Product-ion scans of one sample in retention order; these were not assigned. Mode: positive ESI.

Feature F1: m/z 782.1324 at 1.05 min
144.0560 | 100
145.0592 | 10
161.0846 | 18
622.0280 | 14
623.0333 | 2

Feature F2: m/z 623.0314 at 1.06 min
289.9298 | 5
290.9133 | 5
331.9423 | 8
351.9510 | 6
353.9471 | 4
393.9616 | 15
413.9710 | 11
415.9641 | 10
455.9815 | 15
457.9795 | 6
475.9881 | 17
477.9841 | 35
540.0037 | 89
541.0094 | 7
558.0153 | 28
623.0315 | 100

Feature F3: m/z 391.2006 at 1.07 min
84.0124 | 9
86.0661 | 8
102.0248 | 13
116.0439 | 13
129.0388 | 18
132.0762 | 12
144.0561 | 46
150.0708 | 7
164.0837 | 17
167.0607 | 9
212.1083 | 16
229.1361 | 11
230.1210 | 100
231.1233 | 13
242.0889 | 7
248.1308 | 8
307.1520 | 26
309.1682 | 14
337.1682 | 7
355.1759 | 32
356.1820 | 8
357.1863 | 9

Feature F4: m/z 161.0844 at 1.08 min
91.0229 | 6
103.0245 | 2
115.0265 | 20
116.0309 | 4
117.0410 | 24
118.0383 | 3
127.0278 | 5
128.0247 | 3
142.0405 | 3
143.0480 | 43
144.0559 | 100
145.0412 | 3
145.0591 | 10
155.0365 | 14

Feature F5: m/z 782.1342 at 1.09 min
144.0561 | 100
145.0600 | 10
161.0845 | 21
162.0876 | 3
622.0286 | 17
623.0317 | 3

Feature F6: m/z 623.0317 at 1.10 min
289.9319 | 5
331.9416 | 10
333.9402 | 4
351.9514 | 7
353.9476 | 4
393.9614 | 16
413.9696 | 10
415.9669 | 11
455.9825 | 17
457.9792 | 6
475.9894 | 15
477.9842 | 37
478.9809 | 4
540.0035 | 89
541.0081 | 9
558.0142 | 28
623.0325 | 100

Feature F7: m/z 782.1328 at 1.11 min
144.0560 | 100
145.0591 | 11
161.0843 | 18
162.0873 | 2
622.0284 | 18
623.0363 | 2

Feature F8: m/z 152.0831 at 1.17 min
77.0054 | 33
79.0217 | 28
91.0236 | 50
92.0314 | 9
94.0081 | 5
95.0197 | 15
102.0166 | 5
103.0250 | 89
104.0302 | 11
105.0161 | 28
105.0406 | 100
106.0441 | 12
108.0260 | 7
109.0465 | 5
119.0212 | 6
120.0294 | 44
121.0327 | 7
126.0192 | 5
127.0272 | 19
133.0440 | 5
135.0553 | 76
136.0711 | 5

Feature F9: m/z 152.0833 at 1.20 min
77.0060 | 27
78.0112 | 5
79.0220 | 43
91.0234 | 26
92.0312 | 12
94.0342 | 5
95.0201 | 12
102.0145 | 8
103.0250 | 92
104.0274 | 11
105.0154 | 19
105.0408 | 100
106.0424 | 8
108.0301 | 8
109.0499 | 5
119.0211 | 7
120.0296 | 33
127.0286 | 16
135.0554 | 49
136.0583 | 6
136.0731 | 6
145.0424 | 5

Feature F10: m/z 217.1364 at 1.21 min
84.0132 | 100
84.9273 | 6
84.9960 | 7
88.0820 | 12
91.0222 | 11
102.0245 | 13
105.0396 | 6
110.0439 | 6
117.0399 | 6
127.0069 | 8
130.0244 | 49
130.0776 | 5
131.0259 | 7
138.0675 | 5
143.0488 | 6
144.0552 | 48
155.0374 | 11
162.0361 | 6
171.1275 | 5
186.9436 | 5
200.1074 | 41
201.1086 | 6

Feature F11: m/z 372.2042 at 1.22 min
95.0313 | 13
110.0424 | 100
129.0774 | 15
144.0559 | 86
145.0590 | 12
149.0719 | 10
156.0544 | 46
161.0808 | 8
166.0632 | 8
187.0479 | 7
230.1211 | 9
249.1428 | 63
250.1460 | 15
259.1265 | 13
271.0765 | 10
276.1579 | 14
294.1717 | 22
326.1971 | 14
327.1944 | 10
340.1751 | 49
341.1749 | 10
372.2027 | 62

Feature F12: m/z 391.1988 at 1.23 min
86.0643 | 8
102.0247 | 12
116.0413 | 21
132.0769 | 11
144.0563 | 100
145.0586 | 7
150.0682 | 6
161.0834 | 9
164.0860 | 12
167.0585 | 8
170.0584 | 6
197.1104 | 8
212.1086 | 14
216.0993 | 9
229.1357 | 11
230.1211 | 91
231.0795 | 8
231.1265 | 13
248.1338 | 7
307.1524 | 29
309.1716 | 8
355.1781 | 29

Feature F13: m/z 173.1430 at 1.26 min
86.0289 | 31
129.0307 | 3
156.1147 | 100
157.1168 | 10

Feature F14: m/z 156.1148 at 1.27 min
70.0314 | 13
77.0063 | 23
86.0290 | 42
93.0139 | 9
105.0165 | 10
110.0431 | 14
115.0269 | 8
117.0447 | 8
119.0203 | 13
126.0204 | 34
126.9837 | 12
127.0276 | 100
128.0332 | 22
129.0306 | 9
130.0387 | 16
143.0498 | 10
144.0558 | 25
145.0400 | 26
156.1152 | 51

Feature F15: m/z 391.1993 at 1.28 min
84.0117 | 9
102.0244 | 8
116.0428 | 18
129.0755 | 7
144.0558 | 69
145.0577 | 7
164.0843 | 18
167.0608 | 7
168.0413 | 8
170.0598 | 9
194.1002 | 8
195.0583 | 7
212.1098 | 14
213.0692 | 8
229.1396 | 10
230.1216 | 100
231.1258 | 11
307.1512 | 38
308.1599 | 12
355.1732 | 28
356.1779 | 9
373.1877 | 9

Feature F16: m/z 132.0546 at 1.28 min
79.0224 | 9
91.0231 | 5
93.0264 | 10
103.0242 | 15
105.0395 | 9
106.0385 | 9
115.0258 | 38
117.0296 | 100
118.0360 | 8
128.0273 | 6
130.0387 | 40
132.0552 | 11

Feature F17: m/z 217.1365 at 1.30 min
71.0506 | 6
83.0273 | 4
84.0124 | 93
84.9274 | 4
84.9967 | 6
86.0163 | 5
88.0806 | 22
102.0258 | 10
105.0400 | 6
115.0271 | 3
127.0062 | 4
130.0235 | 100
131.0298 | 4
136.9188 | 5
143.0481 | 4
144.0553 | 35
145.0686 | 4
155.1303 | 4
160.0407 | 5
172.1098 | 4
200.1083 | 56
201.1106 | 9

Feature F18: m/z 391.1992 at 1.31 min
84.0125 | 8
86.0646 | 11
102.0252 | 5
116.0437 | 15
132.0764 | 5
144.0568 | 45
145.0607 | 4
164.0834 | 15
170.0580 | 5
175.0973 | 4
194.0996 | 6
212.1086 | 23
213.0650 | 5
213.1130 | 5
229.1379 | 7
230.1221 | 100
231.1243 | 9
243.1227 | 5
307.1529 | 28
355.1771 | 32
356.1801 | 5
373.1865 | 6

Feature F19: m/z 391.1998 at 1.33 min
70.0315 | 7
84.0117 | 7
86.0647 | 16
116.0432 | 16
144.0562 | 51
159.0675 | 8
164.0812 | 7
166.0640 | 5
167.0576 | 5
194.0595 | 5
194.0990 | 8
212.1094 | 18
216.1038 | 5
229.1374 | 13
230.1217 | 100
231.1230 | 11
248.1323 | 12
307.1526 | 33
308.1539 | 11
309.1661 | 7
355.1779 | 28
373.1833 | 8

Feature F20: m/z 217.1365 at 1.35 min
71.0519 | 3
84.0124 | 100
84.9965 | 6
85.0157 | 3
88.0812 | 13
102.0256 | 8
130.0231 | 45
131.0267 | 3
144.0567 | 8
171.1281 | 6
172.1122 | 3
200.1083 | 69
201.1104 | 5

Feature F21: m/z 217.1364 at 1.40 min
71.0526 | 3
84.0126 | 100
84.9963 | 7
85.0164 | 3
88.0805 | 15
102.0248 | 5
130.0235 | 48
131.0269 | 3
144.0547 | 2
171.1268 | 6
200.1085 | 62
201.1122 | 6

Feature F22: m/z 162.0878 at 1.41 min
91.0230 | 6
103.0229 | 2
115.0257 | 19
116.0295 | 4
117.0408 | 19
118.0387 | 3
127.0273 | 5
128.0239 | 3
142.0401 | 4
143.0479 | 40
144.0558 | 100
145.0595 | 13
155.0363 | 13
156.0402 | 2

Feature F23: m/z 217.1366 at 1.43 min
71.0515 | 5
84.0124 | 100
84.9970 | 8
85.0158 | 4
88.0807 | 22
102.0248 | 8
130.0236 | 51
131.0268 | 3
144.0550 | 2
171.1277 | 7
172.1111 | 3
200.1085 | 72
201.1122 | 5

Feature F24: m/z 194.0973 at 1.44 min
70.0293 | 6
77.0055 | 4
79.0223 | 11
84.0492 | 7
95.0182 | 4
103.0237 | 20
105.0405 | 100
106.0422 | 10
113.9577 | 4
134.0688 | 4
134.9162 | 4
135.0169 | 9

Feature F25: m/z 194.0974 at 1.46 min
70.0306 | 13
72.0463 | 4
77.0044 | 6
79.0229 | 10
84.0486 | 4
95.0196 | 5
98.0292 | 5
103.0245 | 23
105.0161 | 17
105.0405 | 100
107.0200 | 4
112.0848 | 4
120.0536 | 4
134.0747 | 4
135.0173 | 5
163.0977 | 4
166.1220 | 3

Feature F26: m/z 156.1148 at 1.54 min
81.0136 | 10
86.0289 | 44
110.0402 | 8
117.0316 | 5
118.0375 | 6
130.0381 | 13
132.0536 | 10
156.1139 | 100

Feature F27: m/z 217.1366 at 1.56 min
71.0508 | 4
84.0125 | 100
84.9961 | 7
85.0157 | 3
88.0808 | 17
98.0303 | 2
102.0253 | 6
130.0235 | 49
131.0278 | 3
144.0573 | 3
171.1277 | 9
172.1135 | 2
200.1085 | 72
201.1111 | 4

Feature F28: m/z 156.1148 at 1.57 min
83.0258 | 6
86.0282 | 31
110.0418 | 5
115.0280 | 7
117.0284 | 7
130.0388 | 12
156.1143 | 100

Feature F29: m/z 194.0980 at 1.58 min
70.0310 | 5
77.0046 | 3
79.0218 | 14
91.0232 | 4
95.0179 | 3
103.0251 | 18
105.0128 | 4
105.0408 | 100
106.0440 | 7
107.0221 | 4
110.0594 | 4
134.0715 | 7
135.0181 | 9
136.0526 | 4
146.0345 | 3
146.0735 | 4
149.0375 | 3

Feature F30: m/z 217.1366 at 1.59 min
71.0518 | 5
84.0125 | 100
84.9970 | 8
85.0162 | 3
88.0809 | 20
102.0251 | 6
130.0236 | 47
144.0553 | 4
171.1271 | 9
172.1108 | 3
200.1083 | 72
201.1116 | 7

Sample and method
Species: Clitocybula atrialba
Instrument: impact HD
Study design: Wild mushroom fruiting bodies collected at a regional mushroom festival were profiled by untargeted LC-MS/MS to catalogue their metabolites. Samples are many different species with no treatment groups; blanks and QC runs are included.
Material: mushroom fruiting body tissue
Extract: methanol
Setting: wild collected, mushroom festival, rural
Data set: Mount Pisgah Mushrooms 2019 Samples
MassIVE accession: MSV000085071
